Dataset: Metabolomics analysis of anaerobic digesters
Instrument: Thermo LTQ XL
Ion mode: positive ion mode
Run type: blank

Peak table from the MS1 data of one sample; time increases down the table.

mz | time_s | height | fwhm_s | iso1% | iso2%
286.098 | 1270 | 1.3e4 | 18 | - | -
502.373 | 1270 | 7.0e3 | 14 | - | -
178.125 | 1271 | 3.3e4 | 20 | - | -
286.107 | 1271 | 2.6e4 | 12 | - | -
326.068 | 1271 | 2.2e4 | 31 | - | -
247.209 | 1271 | 7.3e3 | 8 | - | -
158.996 | 1272 | 2.8e4 | 8 | - | -
167.110 | 1272 | 1.5e4 | 28 | - | -
455.348 | 1273 | 9.9e3 | 14 | - | -
243.287 | 1273 | 8.7e3 | 35 | - | -
158.985 | 1273 | 5.7e3 | 10 | - | -
194.117 | 1274 | 8.6e3 | 23 | - | -
195.122 | 1274 | 8.1e3 | 11 | - | -
153.090 | 1274 | 6.6e3 | 6 | - | -
140.001 | 1276 | 1.3e5 | 11 | - | -
206.991 | 1276 | 5.5e3 | 13 | - | -
286.100 | 1276 | 1.1e4 | 22 | - | -
222.152 | 1276 | 7.9e3 | 22 | - | -
260.044 | 1276 | 7.5e3 | 23 | - | -
285.973 | 1276 | 6.9e3 | 13 | - | -
61.047 | 1276 | 6.6e3 | 5 | - | -
163.623 | 1276 | 5.7e3 | 9 | - | -
262.201 | 1276 | 5.7e3 | 9 | - | -
95.060 | 1276 | 5.6e3 | 5 | - | -
59.059 | 1277 | 2.4e4 | 6 | - | -
81.044 | 1277 | 6.6e3 | 20 | - | -
130.058 | 1277 | 6.0e3 | 12 | - | -
286.129 | 1279 | 1.0e4 | 8 | - | -
164.122 | 1280 | 1.9e4 | 13 | - | -
302.305 | 1280 | 1.0e4 | 43 | - | -
164.090 | 1281 | 1.2e4 | 30 | - | -
172.152 | 1281 | 6.2e3 | 5 | - | -
269.100 | 1282 | 9.6e3 | 9 | - | -
100.112 | 1282 | 7.3e3 | 14 | - | -
158.985 | 1282 | 5.9e3 | 10 | - | -
60.063 | 1283 | 2.0e4 | 38 | - | -
114.893 | 1283 | 8.2e3 | 11 | - | -
123.091 | 1284 | 3.2e5 | 6 | - | -
56.049 | 1284 | 7.0e3 | 6 | - | -
370.331 | 1284 | 6.9e3 | 6 | - | -
414.320 | 1284 | 6.1e3 | 8 | - | -
256.939 | 1285 | 9.7e3 | 16 | - | -
193.143 | 1285 | 8.4e3 | 18 | - | -
130.159 | 1286 | 2.8e5 | 4 | - | -
165.965 | 1286 | 7.9e3 | 17 | - | -
164.354 | 1286 | 5.8e3 | 13 | - | -
59.061 | 1286 | 2.4e4 | 11 | - | -
406.202 | 1286 | 8.5e3 | 28 | - | -
502.373 | 1286 | 6.8e3 | 11 | - | -
164.106 | 1287 | 1.2e5 | 7 | - | -
286.106 | 1287 | 2.8e4 | 14 | - | -
286.121 | 1287 | 2.6e4 | 37 | - | -
288.117 | 1287 | 2.1e4 | 14 | - | -
112.896 | 1287 | 1.3e4 | 12 | - | -
164.100 | 1288 | 1.9e4 | 18 | - | -
146.092 | 1288 | 1.5e4 | 5 | - | -
400.000 | 1288 | 8.5e3 | 19 | - | -
59.061 | 1288 | 6.4e3 | 17 | - | -
305.087 | 1289 | 1.6e4 | 40 | - | -
286.254 | 1289 | 6.7e3 | 30 | - | -
325.073 | 1290 | 2.3e4 | 22 | - | -
98.975 | 1290 | 7.5e3 | 10 | - | -
263.178 | 1290 | 5.4e3 | 6 | - | -
59.073 | 1291 | 6.4e3 | 29 | - | -
286.099 | 1292 | 9.6e3 | 14 | - | -
149.117 | 1292 | 5.5e3 | 10 | - | -
158.996 | 1293 | 2.6e4 | 8 | - | -
59.059 | 1294 | 4.5e4 | 4 | - | -
286.120 | 1294 | 3.3e4 | 21 | - | -
164.079 | 1294 | 1.3e4 | 5 | - | -
130.058 | 1294 | 6.1e3 | 16 | - | -
158.153 | 1295 | 8.6e3 | 14 | - | -
165.107 | 1295 | 2.6e4 | 79 | - | -
224.128 | 1295 | 9.8e3 | 43 | - | -
479.276 | 1295 | 7.5e3 | 10 | - | -
109.076 | 1295 | 6.4e3 | 34 | - | -
285.973 | 1295 | 5.7e3 | 40 | - | -
326.067 | 1296 | 1.7e4 | 19 | - | -
124.086 | 1296 | 1.4e4 | 56 | - | -
155.154 | 1296 | 1.1e4 | 33 | - | -
165.117 | 1296 | 9.8e3 | 9 | - | -
151.096 | 1296 | 9.5e3 | 50 | - | -
193.142 | 1296 | 7.4e3 | 11 | - | -
147.097 | 1296 | 6.9e3 | 17 | - | -
81.987 | 1297 | 2.0e4 | 5 | - | -
571.220 | 1297 | 1.3e4 | 40 | - | -
482.404 | 1297 | 6.1e3 | 11 | - | -
130.159 | 1298 | 3.0e5 | 15 | - | -
164.106 | 1298 | 1.4e5 | 7 | - | -
195.087 | 1298 | 6.4e3 | 5 | - | -
100.112 | 1298 | 6.3e3 | 10 | - | -
268.097 | 1299 | 2.5e4 | 5 | - | -
164.140 | 1299 | 2.1e4 | 11 | - | -
274.273 | 1299 | 6.9e3 | 12 | - | -
268.103 | 1300 | 2.6e4 | 43 | - | -
164.079 | 1300 | 2.3e4 | 9 | - | -
204.141 | 1300 | 1.8e4 | 57 | - | -
66.150 | 1300 | 9.2e3 | 133 | - | -
256.939 | 1300 | 7.4e3 | 16 | - | -
163.623 | 1300 | 5.7e3 | 7 | - | -
